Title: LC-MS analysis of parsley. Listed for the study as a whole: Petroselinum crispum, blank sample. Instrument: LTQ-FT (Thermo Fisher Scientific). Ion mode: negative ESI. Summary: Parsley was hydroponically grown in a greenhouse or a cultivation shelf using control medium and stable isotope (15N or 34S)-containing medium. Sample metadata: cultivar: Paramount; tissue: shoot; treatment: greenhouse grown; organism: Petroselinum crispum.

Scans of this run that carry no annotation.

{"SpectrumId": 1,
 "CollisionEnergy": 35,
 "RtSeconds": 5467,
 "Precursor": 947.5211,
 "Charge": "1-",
 "peaks": [[929.0846, 999], [595.6224, 697], [929.8131, 688], [887.9729, 639], [893.2294, 638], [869.1231, 502], [618.4550, 480], [901.3043, 465], [861.4885, 450], [563.3383, 296], [535.7449, 290], [883.2515, 268], [719.6051, 225], [697.2321, 182]]}

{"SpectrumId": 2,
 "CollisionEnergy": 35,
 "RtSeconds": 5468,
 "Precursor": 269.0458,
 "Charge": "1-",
 "peaks": [[225.0680, 999], [148.9733, 256], [251.2598, 194], [227.1366, 183], [201.1247, 137], [150.9487, 116], [183.0563, 101], [226.0995, 89], [197.0734, 83], [223.2282, 78], [241.0868, 66], [181.1017, 61], [159.0135, 57], [207.0833, 43], [185.0725, 41], [196.0526, 41], [250.2629, 30], [233.2331, 27], [199.1116, 25], [253.1942, 21], [212.7722, 18], [84.8927, 18], [204.2208, 16], [239.0920, 16], [169.2088, 15], [171.1626, 13], [205.0562, 13], [228.0601, 13]]}

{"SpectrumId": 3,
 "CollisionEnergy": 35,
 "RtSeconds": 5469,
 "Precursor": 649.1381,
 "peaks": [[605.2645, 999], [630.9927, 135], [603.0438, 65], [561.5760, 63], [631.6968, 48], [323.3298, 36], [318.2279, 32], [589.2003, 30], [447.3153, 27], [569.5745, 25], [517.3050, 24], [459.1321, 23], [592.1990, 22], [360.9246, 20], [588.3962, 19], [384.3671, 18], [585.2624, 17], [595.6006, 16], [523.2460, 14], [618.6578, 13], [613.2547, 13], [296.9814, 13], [590.4356, 11], [481.5316, 10]]}

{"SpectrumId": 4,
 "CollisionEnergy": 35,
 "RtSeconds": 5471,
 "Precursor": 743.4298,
 "peaks": [[665.0103, 999], [412.2364, 485], [413.3607, 161], [624.0683, 156], [279.1492, 142], [725.6219, 140], [343.2087, 127], [507.0814, 122], [708.5142, 116], [506.1340, 113], [669.0435, 110], [467.2340, 108], [724.7935, 106], [697.2456, 101], [671.6706, 87], [715.0498, 74], [480.7617, 73], [659.1713, 66], [521.5584, 65], [707.7346, 65], [336.3286, 56], [601.7312, 55], [507.7427, 53], [685.6910, 52], [596.2567, 50], [293.1710, 50], [698.4554, 50], [427.3861, 45]]}

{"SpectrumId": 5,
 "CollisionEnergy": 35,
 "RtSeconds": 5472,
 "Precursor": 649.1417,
 "peaks": [[605.2003, 999], [630.9615, 70], [307.2213, 61], [631.6581, 57], [318.7805, 46], [580.2052, 32], [633.4636, 31], [589.6854, 30], [602.2795, 30], [587.2485, 28], [613.5305, 27], [330.0488, 26], [588.9632, 25], [595.0720, 24], [379.2808, 24], [603.2863, 23], [513.0988, 22], [574.3927, 18], [560.7816, 17], [467.4539, 16], [575.6990, 15], [358.2200, 15], [364.4088, 15], [195.1499, 15], [596.3766, 13], [258.1412, 12], [628.9528, 12], [499.3809, 12]]}

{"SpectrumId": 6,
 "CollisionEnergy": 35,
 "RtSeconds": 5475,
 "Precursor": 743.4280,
 "peaks": [[665.1299, 999], [412.3435, 514], [279.2423, 321], [696.6578, 196], [725.2466, 186], [698.5992, 171], [413.2457, 140], [707.4398, 127], [573.5811, 117], [683.0651, 113], [699.2781, 112], [704.4080, 87], [249.0654, 85], [531.0787, 82], [722.8736, 81], [667.1534, 70], [679.3121, 64], [700.2281, 61], [697.2883, 60], [597.5399, 59], [243.0051, 59], [485.0841, 57], [703.0551, 53], [449.1612, 53], [343.0118, 53], [507.4022, 50], [579.4078, 49], [647.4628, 44]]}

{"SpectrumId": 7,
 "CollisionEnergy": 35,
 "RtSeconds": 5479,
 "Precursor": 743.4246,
 "peaks": [[665.1232, 999], [411.9958, 313], [413.3907, 238], [279.3018, 218], [280.2328, 151], [381.1158, 118], [481.4365, 95], [493.0268, 85], [679.1147, 81], [681.4453, 72], [452.7556, 69], [249.0700, 66], [507.3837, 59], [701.3049, 58], [414.8747, 53], [707.1904, 53], [696.0247, 51], [684.7640, 51], [613.0790, 49], [675.3917, 48], [725.2136, 48], [455.4496, 47], [461.1989, 47], [715.4728, 44], [697.5618, 41], [689.3289, 40], [724.2283, 39], [256.2167, 36]]}

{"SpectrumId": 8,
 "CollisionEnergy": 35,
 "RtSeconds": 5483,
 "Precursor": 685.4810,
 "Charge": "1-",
 "peaks": [[279.2914, 999], [255.2882, 231], [256.0563, 110], [668.3721, 84], [423.4689, 62], [640.2044, 61], [424.3016, 59], [669.4686, 26], [665.9362, 17], [599.8315, 14], [563.2343, 14], [604.4080, 13], [406.9902, 13], [647.1663, 13], [520.1654, 12], [434.0770, 12], [429.0408, 11], [590.2684, 10], [237.2815, 10], [670.7291, 10]]}

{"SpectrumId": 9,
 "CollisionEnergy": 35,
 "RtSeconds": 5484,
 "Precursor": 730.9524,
 "peaks": [[280.8412, 999], [712.3897, 644], [381.0111, 597], [686.1389, 344], [640.8411, 296], [477.3541, 290], [480.9191, 249], [485.2971, 232], [638.4799, 232], [669.7583, 229], [369.1223, 210], [603.3361, 204], [330.8726, 198], [397.4475, 187], [666.3666, 172], [255.2610, 162], [694.1815, 161], [531.2034, 145], [325.3927, 135], [659.7224, 126], [458.3064, 121], [511.2612, 114], [269.0808, 105], [672.5499, 105], [637.0811, 92], [684.1238, 87], [527.3453, 87], [585.5746, 85]]}

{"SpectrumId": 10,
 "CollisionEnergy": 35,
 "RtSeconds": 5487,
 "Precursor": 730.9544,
 "peaks": [[331.1203, 999], [380.9428, 911], [684.0972, 854], [281.0887, 756], [373.2836, 412], [542.9852, 370], [712.2667, 346], [695.2070, 341], [581.1070, 334], [713.1569, 293], [256.1458, 259], [304.1807, 253], [345.2761, 252], [480.4807, 240], [465.1480, 218], [670.3187, 203], [375.2728, 171], [671.4703, 165], [714.7851, 149], [269.8682, 142], [629.2156, 142], [448.0180, 141], [605.6266, 141], [654.6237, 134], [481.1072, 127], [693.5428, 126], [456.4481, 120], [640.1816, 120]]}

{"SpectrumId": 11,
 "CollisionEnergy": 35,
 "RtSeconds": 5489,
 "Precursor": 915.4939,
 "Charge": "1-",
 "peaks": [[887.1109, 999], [495.4609, 797], [493.4040, 670], [803.6541, 584], [559.2463, 582], [605.3696, 579], [877.8860, 498], [742.7305, 473], [759.7141, 344], [809.4501, 340], [894.6716, 321], [871.0641, 319], [491.0203, 297], [847.4223, 255], [713.7283, 168]]}

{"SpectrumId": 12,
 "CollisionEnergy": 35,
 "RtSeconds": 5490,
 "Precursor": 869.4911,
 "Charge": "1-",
 "peaks": [[397.1077, 999], [657.8970, 925], [592.1475, 920], [398.1407, 729], [676.3390, 668], [591.1702, 562], [379.0431, 504], [277.1710, 405], [416.4304, 329], [415.2328, 329], [610.3663, 309], [852.7814, 295], [675.0285, 272], [824.4113, 236], [656.9451, 212], [380.3430, 210], [259.1213, 149], [356.1711, 133], [826.1717, 131], [762.8983, 114], [355.3571, 109], [706.7902, 105], [283.2352, 101], [834.3331, 99], [565.3810, 89], [609.5175, 89], [429.8290, 85], [784.4136, 83]]}

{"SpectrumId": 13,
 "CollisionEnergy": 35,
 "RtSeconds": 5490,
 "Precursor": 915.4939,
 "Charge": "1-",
 "peaks": [[898.7750, 999], [811.5256, 829], [686.2274, 828], [856.2713, 475], [897.5989, 368], [831.7648, 340], [857.7592, 315]]}

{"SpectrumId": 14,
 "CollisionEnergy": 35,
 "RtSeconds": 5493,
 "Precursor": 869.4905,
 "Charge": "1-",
 "peaks": [[397.2200, 999], [591.3177, 657], [592.2153, 585], [609.2486, 368], [610.2253, 367], [379.2008, 366], [380.2971, 255], [676.1846, 203], [398.2330, 134], [415.1548, 131], [645.1310, 108], [389.1497, 107], [616.4848, 103], [278.2969, 95], [782.6602, 92], [319.3038, 92], [416.2379, 83], [443.3889, 81], [518.2883, 80], [658.0576, 77], [564.4603, 76], [791.0263, 74], [826.0458, 69], [802.5117, 68], [693.6895, 67], [286.9519, 67], [837.6412, 65], [554.3781, 63]]}

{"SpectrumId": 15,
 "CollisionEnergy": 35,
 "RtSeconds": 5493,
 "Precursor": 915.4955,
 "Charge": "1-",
 "peaks": [[854.2057, 999], [880.1036, 606], [856.1271, 600], [395.2003, 562], [639.6994, 490], [872.3812, 303], [677.4651, 287], [871.7125, 287], [829.5060, 270], [878.3897, 232], [323.2820, 214]]}

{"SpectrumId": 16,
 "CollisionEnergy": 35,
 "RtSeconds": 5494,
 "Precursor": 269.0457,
 "peaks": [[225.1962, 999], [149.0866, 259], [181.0705, 190], [201.1362, 173], [227.0880, 139], [251.1664, 127], [151.0091, 91], [183.1411, 90], [197.2040, 73], [253.1606, 72], [159.0693, 59], [226.2320, 59], [241.0961, 54], [211.2494, 52], [206.9593, 38], [202.1044, 27], [168.8453, 26], [213.0527, 26], [185.1177, 24], [254.1086, 20], [98.9960, 19], [196.2242, 19], [171.2077, 16], [221.1720, 16], [133.0194, 15], [233.2942, 15], [214.1401, 14], [166.2024, 13]]}

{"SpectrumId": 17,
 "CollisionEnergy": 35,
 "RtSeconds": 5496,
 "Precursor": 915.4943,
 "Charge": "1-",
 "peaks": [[826.0521, 999], [872.9213, 890], [898.5573, 568], [599.6570, 461], [887.9772, 435], [879.9766, 397], [886.5242, 347], [467.1848, 330], [785.1156, 309], [733.1644, 300], [383.2099, 273], [585.4835, 265], [649.3576, 259], [568.1114, 241], [396.2767, 223], [782.7767, 223], [800.5744, 210], [897.1754, 205], [856.9615, 187], [530.3937, 174]]}

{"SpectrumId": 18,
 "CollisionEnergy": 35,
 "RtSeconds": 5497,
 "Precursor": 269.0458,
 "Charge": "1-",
 "peaks": [[225.0157, 999], [148.9370, 328], [251.2054, 318], [201.0202, 296], [227.0427, 183], [183.0041, 133], [151.1167, 129], [159.0459, 106], [181.1782, 100], [241.0765, 67], [117.0684, 54], [226.1127, 54], [115.0675, 47], [195.9995, 42], [209.0663, 38], [223.2123, 35], [250.0531, 34], [205.0239, 33], [253.0089, 32], [252.1895, 28], [104.9566, 25], [169.0981, 25], [238.7324, 23], [153.1224, 19], [152.0144, 18], [160.9555, 18], [142.8478, 16], [182.0549, 14]]}

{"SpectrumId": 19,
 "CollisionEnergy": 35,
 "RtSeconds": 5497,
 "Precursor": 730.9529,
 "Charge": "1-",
 "peaks": [[331.0602, 999], [381.1244, 542], [280.9305, 488], [684.2899, 454], [572.6285, 409], [431.0601, 354], [481.0920, 334], [713.4310, 309], [686.6679, 285], [502.8056, 249], [687.7440, 244], [269.1652, 240], [694.8205, 230], [571.3211, 229], [418.8741, 198], [667.3727, 159], [716.4888, 156], [295.3543, 154], [711.0297, 151], [669.9319, 150], [611.4711, 143], [615.5531, 143], [664.0541, 143], [712.6242, 142], [580.8411, 137], [219.0424, 131], [680.4617, 128], [522.8995, 117]]}

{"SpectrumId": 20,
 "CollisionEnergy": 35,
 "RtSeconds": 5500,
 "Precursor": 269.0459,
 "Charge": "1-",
 "peaks": [[225.1035, 999], [251.1168, 377], [149.0239, 280], [201.0629, 246], [227.1245, 158], [151.0155, 150], [183.0875, 132], [226.0460, 117], [181.1367, 65], [195.1547, 63], [185.2014, 43], [213.1676, 38], [116.8720, 37], [151.9152, 33], [196.0622, 33], [160.9242, 31], [209.2596, 28], [158.8641, 27], [202.2460, 24], [181.9701, 23], [137.9548, 22], [189.9974, 20], [186.9700, 19], [210.2426, 18], [150.0385, 18], [106.9250, 17], [203.2448, 16], [108.9836, 16]]}

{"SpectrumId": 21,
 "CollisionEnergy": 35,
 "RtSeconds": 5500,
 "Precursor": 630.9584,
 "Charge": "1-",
 "peaks": [[563.3394, 999], [331.1768, 697], [612.7774, 532], [381.1777, 523], [613.5032, 447], [447.1522, 379], [280.9083, 374], [572.3782, 295], [585.4956, 271], [280.1357, 269], [430.9438, 247], [325.1211, 222], [368.9667, 206], [300.0742, 150], [319.2428, 137], [199.2528, 123], [269.3095, 117], [338.4082, 115], [595.6220, 112], [601.7316, 105], [372.8741, 104], [423.4942, 100], [517.6314, 99], [453.7278, 98], [589.7753, 98], [402.3849, 97], [200.0416, 97], [441.2436, 96]]}

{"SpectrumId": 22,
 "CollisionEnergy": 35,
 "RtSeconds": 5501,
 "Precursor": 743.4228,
 "peaks": [[412.2131, 999], [665.1782, 745], [413.3719, 274], [507.2973, 260], [643.4196, 215], [723.8996, 207], [683.6426, 190], [481.2559, 167], [725.6653, 167], [459.9203, 159], [699.6426, 157], [604.5515, 151], [713.2257, 145], [461.1731, 140], [343.0672, 136], [319.3574, 124], [355.0134, 121], [685.5822, 120], [492.7286, 116], [505.6685, 116], [394.3160, 112], [655.2759, 112], [661.6884, 92], [710.2731, 85], [635.3936, 78], [389.4139, 77], [415.4203, 73], [530.6475, 73]]}

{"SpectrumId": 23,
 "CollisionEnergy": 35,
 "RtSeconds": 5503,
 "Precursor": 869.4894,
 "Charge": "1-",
 "peaks": [[591.1764, 999], [397.1208, 810], [379.1302, 748], [675.0457, 503], [609.3165, 487], [657.2405, 270], [277.2826, 253], [415.2590, 116], [851.4162, 70], [287.0092, 68], [656.6250, 57], [305.1111, 40], [301.0404, 35], [361.2021, 34], [817.6196, 30], [825.9814, 29], [268.8612, 28], [499.3837, 24], [852.7798, 24], [565.1746, 22], [705.1385, 20], [746.9698, 16], [429.0460, 15], [373.4590, 15], [371.3085, 14], [634.2911, 13], [497.4645, 12], [573.3677, 12]]}

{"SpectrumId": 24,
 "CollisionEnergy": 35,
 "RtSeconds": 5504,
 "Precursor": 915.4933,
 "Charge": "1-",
 "peaks": [[871.2005, 999], [785.2292, 984], [736.9420, 905], [800.1555, 693], [830.9050, 476], [433.2283, 426], [832.3798, 407], [818.4149, 284], [633.7676, 282], [857.2075, 280], [710.7878, 280], [804.1118, 250], [853.9178, 223], [878.8058, 223], [759.7794, 186], [845.0435, 185], [872.5422, 153], [563.0742, 137]]}

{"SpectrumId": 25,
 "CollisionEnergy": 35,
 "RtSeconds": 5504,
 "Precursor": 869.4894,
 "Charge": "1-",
 "peaks": [[379.2184, 999], [593.2375, 975], [592.3372, 915], [381.0490, 609], [399.1706, 538], [398.3115, 526], [605.2744, 520], [397.3394, 487], [277.1405, 461], [380.3080, 361], [677.1948, 310], [591.3718, 272], [278.3030, 235], [808.9362, 215], [609.2142, 214], [804.7801, 201], [355.1791, 194], [675.3748, 179], [659.1542, 166], [768.3058, 166], [813.4662, 165], [658.3116, 148], [852.9394, 133], [417.3692, 129], [806.8478, 120], [362.4092, 107], [497.2303, 98], [467.4462, 94]]}

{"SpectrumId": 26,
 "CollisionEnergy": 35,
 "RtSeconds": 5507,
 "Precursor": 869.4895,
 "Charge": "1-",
 "peaks": [[591.1463, 999], [397.0859, 623], [379.1422, 549], [277.2578, 349], [657.1962, 316], [675.1302, 291], [609.1968, 281], [415.1702, 99], [499.4203, 59], [823.1163, 46], [287.1672, 38], [305.2562, 31], [656.5224, 28], [301.0465, 27], [848.9410, 22], [674.4642, 18], [851.3675, 16], [319.3981, 15], [443.3549, 15], [850.5159, 13], [409.2932, 12], [337.3449, 11], [481.1566, 11], [495.2503, 11], [612.2526, 10]]}

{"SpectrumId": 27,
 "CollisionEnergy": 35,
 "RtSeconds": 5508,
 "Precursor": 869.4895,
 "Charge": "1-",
 "peaks": [[593.2720, 999], [397.2181, 799], [592.2924, 719], [611.1699, 527], [399.2932, 517], [610.1797, 491], [379.1176, 467], [658.2610, 428], [853.3768, 338], [277.2063, 323], [591.3325, 314], [415.2891, 305], [742.9418, 288], [278.2805, 258], [835.4195, 244], [565.3099, 234], [380.3263, 224], [824.4742, 204], [398.2282, 202], [677.3036, 195], [659.1232, 173], [416.0668, 169], [826.7468, 161], [676.0490, 147], [825.2438, 142], [799.8047, 131], [803.4517, 110], [493.2609, 107]]}

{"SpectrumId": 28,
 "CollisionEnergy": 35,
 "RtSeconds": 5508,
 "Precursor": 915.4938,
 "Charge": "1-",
 "peaks": [[561.2356, 999], [899.3819, 894], [855.3112, 873], [901.8002, 806], [317.1838, 688], [870.0296, 636], [820.5959, 612], [771.5920, 489], [710.4755, 487], [283.1082, 439], [767.5519, 412], [501.3205, 338], [858.9767, 317], [465.1154, 313], [735.4795, 313], [723.3001, 288], [707.1297, 287], [898.5797, 263]]}

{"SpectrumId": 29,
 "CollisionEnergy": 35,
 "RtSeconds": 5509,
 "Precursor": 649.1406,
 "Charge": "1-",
 "peaks": [[605.2288, 999], [631.4887, 316], [630.6109, 66], [604.2791, 63], [589.9495, 59], [511.7891, 59], [495.8361, 45], [313.1553, 43], [449.0173, 42], [629.2470, 36], [490.9474, 33], [346.4075, 31], [565.0728, 30], [481.0929, 28], [473.2855, 24], [588.8795, 24], [410.0820, 24], [299.2056, 22], [558.4027, 22], [367.1364, 21], [463.1005, 21], [464.3434, 21], [613.4179, 18], [550.6118, 17], [477.1368, 17], [273.2835, 17], [576.0308, 15], [563.3163, 15]]}

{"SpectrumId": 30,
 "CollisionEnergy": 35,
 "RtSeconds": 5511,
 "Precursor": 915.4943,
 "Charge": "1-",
 "peaks": [[898.0307, 999], [781.1918, 550], [869.2897, 502], [768.4902, 151], [897.1275, 135], [757.5246, 120], [763.1953, 112], [658.1514, 105], [830.8060, 105], [871.0448, 105], [860.7438, 82], [775.0177, 66]]}

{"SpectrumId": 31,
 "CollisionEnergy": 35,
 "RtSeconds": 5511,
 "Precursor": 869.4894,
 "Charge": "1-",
 "peaks": [[591.1779, 999], [397.2129, 918], [379.1681, 637], [657.1006, 477], [609.1462, 346], [675.0805, 276], [277.3041, 272], [415.2842, 186], [287.1056, 65], [305.0276, 51], [443.3959, 48], [851.0031, 40], [835.4533, 26], [319.2030, 21], [489.5894, 20], [851.7195, 15], [361.2634, 14], [578.5103, 14], [815.6940, 14], [591.8463, 11], [740.9073, 11], [471.4816, 11], [259.2213, 10], [795.3580, 10], [300.8823, 10]]}

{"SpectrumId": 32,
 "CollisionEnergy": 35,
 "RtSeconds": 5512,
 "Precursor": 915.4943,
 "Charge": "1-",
 "peaks": [[900.1089, 999], [844.8423, 733], [727.4648, 730], [447.0604, 715], [755.1927, 576], [595.2658, 575], [897.9532, 551], [873.6204, 483], [815.2319, 466], [753.1463, 373], [877.1275, 351], [899.1094, 261]]}

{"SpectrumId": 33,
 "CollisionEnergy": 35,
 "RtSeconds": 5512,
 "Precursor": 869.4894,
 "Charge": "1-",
 "peaks": [[593.3053, 999], [397.4828, 893], [659.2302, 734], [379.2538, 704], [592.1927, 651], [398.2143, 536], [676.4048, 503], [610.4918, 488], [399.2980, 478], [658.0638, 461], [415.0393, 361], [278.1830, 338], [611.2022, 326], [811.1822, 315], [416.1035, 286], [608.9533, 264], [380.2864, 258], [354.9154, 248], [835.2684, 238], [445.5434, 196], [853.8543, 192], [656.8616, 157], [591.2103, 155], [827.4227, 151], [853.1900, 136], [527.9070, 122], [271.1273, 114], [305.1667, 111]]}

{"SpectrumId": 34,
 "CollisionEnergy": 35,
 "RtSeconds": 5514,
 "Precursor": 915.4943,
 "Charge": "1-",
 "peaks": [[897.3564, 999], [543.1278, 907], [823.9947, 460], [799.3467, 399], [842.1299, 380], [869.3867, 365], [631.1683, 326], [615.8171, 308], [877.7560, 306], [831.1844, 289], [766.9517, 274], [752.9655, 256], [895.8613, 227], [871.0250, 212], [671.3290, 199], [867.8516, 197], [599.4206, 189], [393.4578, 150]]}

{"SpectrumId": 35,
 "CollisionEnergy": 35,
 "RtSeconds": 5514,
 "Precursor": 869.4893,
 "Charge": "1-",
 "peaks": [[397.1185, 999], [592.1999, 973], [379.1682, 911], [658.0798, 580], [591.1450, 575], [610.2667, 510], [398.0527, 463], [609.2147, 460], [277.2915, 314], [675.1071, 301], [657.0803, 276], [380.2414, 266], [676.2462, 259], [415.1573, 205], [852.0959, 138], [824.1742, 114], [416.3441, 113], [852.8577, 73], [305.2925, 68], [287.1891, 61], [804.6841, 58], [285.0009, 57], [472.7244, 47], [259.1856, 44], [332.2684, 41], [499.3510, 34], [443.5250, 34], [490.3313, 33]]}

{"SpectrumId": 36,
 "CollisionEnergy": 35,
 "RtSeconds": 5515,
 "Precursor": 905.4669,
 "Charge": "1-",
 "peaks": [[869.2369, 999], [656.9809, 305], [591.2238, 192], [397.1273, 171], [609.1602, 164], [865.7057, 97], [675.3815, 69], [858.9012, 48], [861.4374, 39], [305.1217, 39], [404.8358, 38], [694.0552, 38], [691.5651, 36], [277.2714, 35], [378.9189, 33], [315.2608, 29], [259.0690, 23], [667.0945, 23], [776.2101, 22], [812.9829, 22], [773.5180, 21], [886.4122, 20], [820.9555, 17], [593.4711, 16], [415.4509, 15], [643.9892, 15], [815.4561, 15], [846.9280, 12]]}

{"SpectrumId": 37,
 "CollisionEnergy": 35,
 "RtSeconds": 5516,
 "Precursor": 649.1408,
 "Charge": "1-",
 "peaks": [[605.1887, 999], [631.2173, 183], [603.1910, 74], [587.8508, 70], [629.2166, 51], [595.1950, 44], [586.9530, 43], [631.9725, 42], [496.7476, 42], [561.4553, 35], [519.1769, 34], [607.5335, 34], [463.3203, 34], [366.9631, 33], [523.0406, 31], [559.1465, 31], [379.0832, 29], [543.3602, 29], [573.3417, 27], [478.9961, 26], [461.0746, 25], [550.3824, 25], [574.7214, 24], [467.5130, 23], [434.0546, 21], [589.5748, 21], [505.0154, 19], [439.6956, 18]]}

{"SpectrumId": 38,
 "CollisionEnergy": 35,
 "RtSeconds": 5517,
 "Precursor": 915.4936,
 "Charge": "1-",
 "peaks": [[871.0137, 999], [869.3186, 626], [515.2679, 511], [860.6230, 403], [810.4312, 323], [881.0720, 292], [359.1690, 284], [650.9951, 282], [555.3516, 241], [879.4565, 159], [613.6358, 152], [268.2918, 129], [531.5506, 119]]}

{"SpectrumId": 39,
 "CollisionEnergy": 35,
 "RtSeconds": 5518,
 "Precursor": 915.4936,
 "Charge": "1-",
 "peaks": [[870.3794, 999], [898.5166, 382], [854.5266, 305], [756.6718, 257], [430.3027, 220], [799.2121, 210], [829.5888, 161], [506.0480, 138], [871.9603, 130], [659.7264, 93]]}

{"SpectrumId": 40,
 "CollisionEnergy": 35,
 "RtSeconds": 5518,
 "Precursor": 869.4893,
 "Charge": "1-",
 "peaks": [[592.2696, 999], [397.1697, 703], [591.2389, 500], [379.2064, 460], [610.2374, 443], [658.2961, 406], [398.2487, 340], [277.3336, 278], [657.1909, 255], [380.2684, 242], [676.1942, 223], [415.2462, 205], [609.2205, 141], [278.3299, 113], [416.2230, 88], [675.0706, 76], [726.3116, 63], [429.1833, 41], [804.1262, 36], [836.7230, 33], [566.2967, 33], [852.3961, 32], [443.9846, 32], [850.1959, 28], [301.0016, 26], [305.1674, 24], [763.0571, 21], [287.8563, 19]]}

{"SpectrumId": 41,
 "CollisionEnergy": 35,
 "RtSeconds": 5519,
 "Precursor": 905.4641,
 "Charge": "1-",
 "peaks": [[869.4388, 999], [591.2289, 951], [868.7706, 441], [885.5334, 325], [379.1720, 282], [675.0701, 270], [277.1885, 251], [656.8600, 233], [397.2704, 231], [609.2846, 222], [887.5375, 98], [412.3080, 91], [830.9058, 86], [429.0591, 66], [800.9565, 66], [886.7698, 64], [576.9748, 60], [657.5778, 55], [723.6693, 54], [303.1899, 52], [705.4707, 47], [565.2993, 43], [617.6105, 41], [415.2513, 39], [372.6705, 39], [522.5227, 39], [783.2070, 39], [844.9572, 39]]}

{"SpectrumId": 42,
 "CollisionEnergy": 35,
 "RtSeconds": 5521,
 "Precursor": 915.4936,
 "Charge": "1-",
 "peaks": [[870.3503, 999], [898.3868, 888], [429.2735, 553], [644.9493, 430], [373.3811, 330], [844.2116, 310], [606.0011, 292], [858.6015, 272], [896.0178, 253], [404.3849, 232], [796.8001, 212]]}

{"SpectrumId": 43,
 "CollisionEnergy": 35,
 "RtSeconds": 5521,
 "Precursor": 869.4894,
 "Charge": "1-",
 "peaks": [[592.2756, 999], [397.1406, 991], [591.3154, 947], [379.1614, 771], [398.2733, 611], [610.3101, 596], [658.0769, 503], [380.0965, 452], [609.1675, 449], [657.2162, 442], [676.2132, 436], [415.2987, 302], [675.4063, 265], [277.1920, 226], [305.2338, 145], [287.1068, 138], [278.3029, 137], [852.6344, 128], [416.2474, 103], [786.0725, 67], [826.4732, 46], [639.0635, 46], [782.1750, 42], [850.1696, 42], [544.7687, 42], [443.4851, 38], [306.1513, 34], [853.5427, 32]]}

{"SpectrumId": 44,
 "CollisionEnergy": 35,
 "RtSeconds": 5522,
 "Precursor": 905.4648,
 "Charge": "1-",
 "peaks": [[869.1663, 999], [591.1420, 361], [397.1588, 267], [609.2531, 137], [675.1152, 82], [379.1082, 75], [886.2806, 71], [777.5755, 67], [415.1241, 49], [847.0098, 43], [759.9039, 41], [886.9575, 40], [818.6505, 27], [300.9931, 27], [887.7725, 26], [801.0991, 23], [851.5568, 21], [543.3414, 19], [657.3821, 19], [319.1763, 18], [656.6465, 15], [407.3508, 15], [547.1543, 14], [840.4762, 14], [860.9006, 12], [361.3154, 10]]}

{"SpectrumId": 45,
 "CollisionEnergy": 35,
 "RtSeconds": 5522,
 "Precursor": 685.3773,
 "peaks": [[279.3185, 999], [277.2100, 287], [423.3337, 151], [513.0872, 137], [638.9016, 54], [620.9056, 38], [667.0611, 36], [625.5378, 27], [342.9781, 20], [405.2892, 19], [667.9380, 19], [495.3022, 18], [624.4669, 15], [253.0817, 14], [507.3580, 13]]}

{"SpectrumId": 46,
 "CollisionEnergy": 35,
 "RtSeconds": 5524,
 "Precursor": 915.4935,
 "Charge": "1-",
 "peaks": [[870.2892, 999], [908.1913, 412], [771.3721, 384], [897.5120, 370], [898.2096, 328], [885.7593, 257], [636.2090, 255], [531.1932, 247], [791.7278, 245], [860.6191, 195], [515.3246, 188], [829.5867, 180], [832.0278, 171], [854.5549, 171], [452.3173, 155], [848.0537, 155], [576.6478, 138], [872.3689, 137], [892.4365, 130], [856.7435, 122], [754.5341, 105], [579.4201, 105], [353.3661, 80], [656.3419, 63]]}

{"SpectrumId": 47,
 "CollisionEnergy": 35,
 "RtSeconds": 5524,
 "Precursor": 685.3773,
 "peaks": [[279.2361, 999], [255.2875, 333], [277.3452, 222], [513.0686, 137], [423.3277, 66], [620.9111, 63], [639.0103, 44], [447.2637, 29], [666.5886, 21], [623.2650, 16], [401.2365, 12], [618.8107, 12], [667.3987, 10]]}

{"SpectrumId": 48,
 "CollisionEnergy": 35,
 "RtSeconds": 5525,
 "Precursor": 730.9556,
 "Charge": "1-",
 "peaks": [[381.0646, 999], [530.9966, 928], [684.2665, 679], [430.9813, 517], [281.0869, 467], [712.4692, 385], [331.1509, 333], [369.0046, 322], [318.9518, 293], [677.3980, 274], [693.4240, 258], [463.2262, 247], [542.9578, 207], [480.4137, 205], [418.7335, 195], [713.8115, 186], [687.6143, 181], [494.4050, 180], [715.0941, 173], [657.6688, 167], [667.3880, 161], [382.0212, 161], [593.3699, 160], [626.4103, 155], [703.2247, 145], [651.1791, 139], [623.3493, 138], [219.1698, 135]]}

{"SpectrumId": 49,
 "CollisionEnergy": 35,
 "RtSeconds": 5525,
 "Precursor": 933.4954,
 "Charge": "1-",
 "peaks": [[889.7697, 999], [835.5981, 799], [808.8991, 679], [505.2887, 678], [845.4638, 453], [852.9321, 367], [814.2726, 345], [372.4053, 215], [893.0565, 215], [865.3729, 215], [848.8801, 196], [637.4776, 160]]}

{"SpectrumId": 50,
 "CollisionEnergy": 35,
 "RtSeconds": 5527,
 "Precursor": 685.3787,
 "peaks": [[279.2330, 999], [255.2986, 334], [277.3420, 164], [513.2656, 114], [423.2443, 95], [620.9553, 48], [667.4803, 21], [447.4139, 20], [649.2951, 18], [639.3278, 17], [567.5542, 16], [512.5681, 14], [580.4707, 13], [428.9111, 13], [253.0312, 12], [640.4447, 12], [626.6044, 11], [666.5382, 11], [617.2319, 11], [625.5149, 10]]}

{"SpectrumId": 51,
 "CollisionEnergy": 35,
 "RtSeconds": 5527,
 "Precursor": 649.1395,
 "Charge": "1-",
 "peaks": [[605.2160, 999], [631.6758, 197], [630.7630, 177], [603.8909, 77], [587.5378, 71], [562.6540, 70], [613.5687, 66], [573.3465, 57], [594.5063, 47], [547.7744, 40], [280.1459, 33], [585.2011, 31], [591.3474, 30], [545.0710, 28], [461.3479, 28], [537.5010, 28], [255.9043, 27], [518.5600, 25], [569.7488, 22], [607.7653, 19], [556.6127, 19], [561.7177, 18], [542.7054, 18], [508.7753, 17], [565.2952, 16], [391.3596, 15], [355.8990, 15], [551.5298, 15]]}
